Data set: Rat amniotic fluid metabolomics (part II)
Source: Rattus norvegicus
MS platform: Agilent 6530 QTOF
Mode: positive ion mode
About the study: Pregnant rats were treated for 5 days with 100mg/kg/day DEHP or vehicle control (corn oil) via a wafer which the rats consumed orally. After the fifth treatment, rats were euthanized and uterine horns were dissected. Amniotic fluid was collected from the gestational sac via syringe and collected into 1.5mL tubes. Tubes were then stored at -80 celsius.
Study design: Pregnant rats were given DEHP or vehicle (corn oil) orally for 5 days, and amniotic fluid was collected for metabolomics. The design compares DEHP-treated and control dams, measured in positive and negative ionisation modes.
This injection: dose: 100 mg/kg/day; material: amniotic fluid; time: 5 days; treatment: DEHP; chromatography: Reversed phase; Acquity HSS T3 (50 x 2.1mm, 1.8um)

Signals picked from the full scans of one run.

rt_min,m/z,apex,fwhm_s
22.15,508.338,8.6e3,5
22.15,454.294,7.9e3,3
22.15,246.624,6.6e3,3
22.15,325.237,5.8e3,3
22.15,273.647,4.7e3,4
22.15,380.248,3.6e3,5
22.15,369.245,2.9e3,4
22.15,267.171,2.3e3,5
22.16,339.224,1.1e4,6
22.16,297.242,1.1e4,4
22.16,398.222,3.2e3,6
22.16,609.341,2.4e3,6
22.17,507.330,1.0e4,4
22.17,366.297,5.3e3,3
22.17,185.110,4.0e3,9
22.17,319.226,3.6e3,8
22.17,277.213,2.5e3,3
22.17,190.627,2.4e3,4
22.17,352.251,2.2e3,3
22.17,140.068,2.1e3,6
22.18,386.399,2.0e3,3
22.18,307.246,7.5e3,4
22.18,333.244,4.0e3,6
22.18,293.157,3.3e3,3
22.18,353.256,3.0e3,4
22.18,152.947,2.8e3,6
22.18,547.364,2.5e3,3
22.18,168.017,2.3e3,8
22.18,151.036,1.9e3,7
22.19,309.234,1.2e4,5
22.19,551.356,9.6e3,4
22.19,350.302,5.5e3,6
22.19,325.225,3.3e3,3
22.19,499.373,2.7e3,3
22.19,295.216,2.5e3,3
22.19,113.968,2.1e3,13
22.20,595.383,9.8e3,4
22.20,335.255,5.5e3,7
22.20,331.227,4.8e3,5
22.20,207.133,3.3e3,5
22.20,156.986,2.7e3,6
22.20,211.932,2.1e3,6
22.20,279.222,2.0e3,4
22.20,203.055,2.0e3,4
22.21,311.253,5.6e3,6
22.21,97.970,5.2e3,32
22.21,115.958,4.7e3,7
22.21,214.918,4.3e3,6
22.21,139.980,3.4e3,9
22.21,319.230,3.1e3,7
22.21,186.116,3.1e3,6
22.21,188.918,3.0e3,7
22.21,277.216,2.4e3,6
22.21,193.124,2.1e3,6
22.21,382.264,2.1e3,3
22.22,639.408,8.2e3,4
22.22,337.255,7.4e3,5
22.22,206.632,7.2e3,6
22.22,381.244,5.5e3,4
22.22,213.639,5.0e3,6
22.22,291.228,2.0e3,7
22.23,683.434,7.7e3,4
22.23,397.242,2.5e3,3
22.23,303.230,2.4e3,6
22.23,576.280,1.0e4,6
22.23,304.653,9.3e3,2
22.23,727.458,5.5e3,4
22.24,296.635,6.6e3,5
22.24,310.127,4.4e3,6
22.24,440.790,4.1e3,6
22.24,416.771,4.0e3,5
22.24,434.285,3.4e3,7
22.24,590.241,3.1e3,4
22.24,299.146,2.7e3,7
22.25,796.970,9.5e3,3
22.25,598.266,9.5e3,5
22.25,523.798,9.1e3,3
22.25,557.289,8.8e3,4
22.25,771.479,7.1e3,5
22.25,536.296,5.5e3,4
22.25,791.957,5.5e3,3
22.25,799.969,5.1e3,3
22.25,591.261,4.8e3,3
22.25,368.425,4.4e3,10
22.25,531.797,3.8e3,2
22.25,295.645,3.8e3,4
22.25,478.327,3.7e3,3
22.25,544.785,3.7e3,4
22.25,534.790,3.7e3,3
22.25,815.503,3.5e3,4
22.25,498.542,3.1e3,3
22.25,610.366,2.8e3,4
22.25,793.463,2.2e3,3
22.25,561.284,2.1e3,6
22.25,533.788,2.1e3,3
22.25,831.471,2.0e3,3
22.25,632.349,2.0e3,3
22.26,771.963,1.1e4,3
22.26,772.962,7.8e3,3
22.26,522.796,7.4e3,3
